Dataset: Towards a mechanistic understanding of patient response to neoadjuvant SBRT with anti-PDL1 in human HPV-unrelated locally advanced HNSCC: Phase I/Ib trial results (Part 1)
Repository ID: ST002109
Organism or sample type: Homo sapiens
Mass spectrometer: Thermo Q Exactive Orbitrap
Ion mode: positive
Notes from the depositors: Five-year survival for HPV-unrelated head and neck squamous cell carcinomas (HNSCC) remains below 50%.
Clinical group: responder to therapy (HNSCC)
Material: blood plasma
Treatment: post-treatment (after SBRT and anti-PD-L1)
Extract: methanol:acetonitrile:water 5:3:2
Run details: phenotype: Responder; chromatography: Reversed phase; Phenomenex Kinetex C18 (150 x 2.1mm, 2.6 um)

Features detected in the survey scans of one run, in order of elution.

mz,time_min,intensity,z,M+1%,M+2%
117.991,0.56,2.1e5,-,-,-
84.038,0.56,2.1e5,-,-,-
240.967,0.56,2.1e5,-,-,-
140.011,0.56,2.1e5,-,-,-
286.026,0.56,2.0e5,-,-,-
170.041,0.56,2.0e5,-,-,-
180.044,0.56,2.0e5,-,-,-
270.964,0.56,1.9e5,-,-,-
188.023,0.56,1.9e5,-,-,-
165.051,0.56,1.9e5,-,-,-
325.019,0.56,1.8e5,-,-,-
260.977,0.56,1.8e5,-,-,-
184.030,0.56,1.8e5,-,-,-
213.018,0.56,1.8e5,-,-,-
247.948,0.56,1.7e5,-,-,-
177.024,0.56,1.6e5,-,-,-
159.024,0.56,1.6e5,-,-,-
118.548,0.56,1.6e5,-,-,-
99.045,0.56,1.6e5,-,-,-
177.007,0.56,1.6e5,-,-,-
268.015,0.56,1.6e5,-,-,-
133.968,0.56,1.6e5,-,-,-
286.942,0.56,1.5e5,-,-,-
372.924,0.56,1.4e5,-,-,-
163.003,0.56,1.4e5,-,-,-
144.992,0.56,1.4e5,-,-,-
193.028,0.56,1.4e5,-,-,-
155.013,0.56,1.4e5,-,-,-
65.012,0.56,1.4e5,-,-,-
80.035,0.56,1.4e5,-,-,-
245.915,0.56,1.3e5,-,-,-
137.987,0.56,1.3e5,-,-,-
161.014,0.56,1.3e5,-,-,-
198.011,0.56,1.1e5,-,-,-
197.041,0.56,1.1e5,-,-,-
353.947,0.56,1.1e5,-,-,-
288.052,0.56,1.0e5,-,-,-
142.034,0.56,1.0e5,-,-,-
229.938,0.56,9.7e4,-,-,-
158.981,0.56,9.6e4,-,-,-
340.997,0.56,9.4e4,-,-,-
583.208,0.56,9.4e4,-,-,-
174.025,0.56,9.3e4,-,-,-
184.003,0.56,7.8e4,-,-,-
165.067,0.56,3.2e5,-,-,-
223.989,0.56,2.8e5,-,-,-
156.014,0.56,2.5e5,-,-,-
177.051,0.56,2.2e5,-,-,-
214.984,0.56,1.9e5,-,-,-
218.984,0.56,1.8e5,-,-,-
96.535,0.56,1.7e5,-,-,-
111.537,0.56,1.7e5,-,-,-
310.953,0.56,1.6e5,-,-,-
92.542,0.56,1.3e5,-,-,-
159.014,0.56,1.2e5,-,-,-
181.028,0.56,1.1e5,-,-,-
89.546,0.56,1.1e5,-,-,-
66.020,0.56,1.0e5,-,-,-
180.996,0.56,8.1e4,-,-,-
180.062,0.56,8.0e4,-,-,-
101.053,0.57,2.2e5,-,-,-
147.516,0.57,2.0e5,-,-,-
369.924,0.57,3.4e5,-,-,-
241.964,0.57,2.6e5,-,-,-
318.937,0.57,2.5e5,-,-,-
72.010,0.57,2.0e5,-,-,-
238.000,0.57,2.0e5,-,-,-
396.885,0.57,1.8e5,-,-,-
282.990,0.57,1.8e5,-,-,-
346.908,0.57,1.6e5,-,-,-
104.532,0.57,1.4e5,-,-,-
112.087,0.57,1.4e5,-,-,-
157.028,0.57,1.1e5,-,-,-
385.902,0.58,3.4e5,-,-,-
91.525,0.58,3.3e5,-,-,-
81.015,0.58,2.9e5,-,-,-
109.042,0.58,2.6e5,-,-,-
278.893,0.58,2.6e5,-,-,-
400.935,0.58,2.6e5,-,-,-
101.528,0.58,2.5e5,-,-,-
300.915,0.58,2.3e5,-,-,-
468.923,0.58,2.0e5,-,-,-
106.029,0.58,1.9e5,-,-,-
196.973,0.58,1.7e5,-,-,-
316.970,0.58,1.7e5,-,-,-
404.899,0.58,1.3e5,-,-,-
124.544,0.58,1.3e5,-,-,-
143.011,0.58,1.2e5,-,-,-
81.018,0.58,1.1e5,-,-,-
115.087,0.58,1.1e5,-,-,-
113.529,0.58,9.7e4,-,-,-
106.992,0.58,9.1e4,-,-,-
826.804,0.58,3.5e5,-,-,-
674.851,0.58,3.2e5,-,-,-
130.492,0.58,2.8e5,-,-,-
301.141,0.58,2.6e5,-,-,-
261.961,0.58,2.6e5,-,-,-
292.914,0.58,1.9e5,-,-,-
113.036,0.58,1.8e5,-,-,-
878.813,0.58,1.7e5,-,-,-
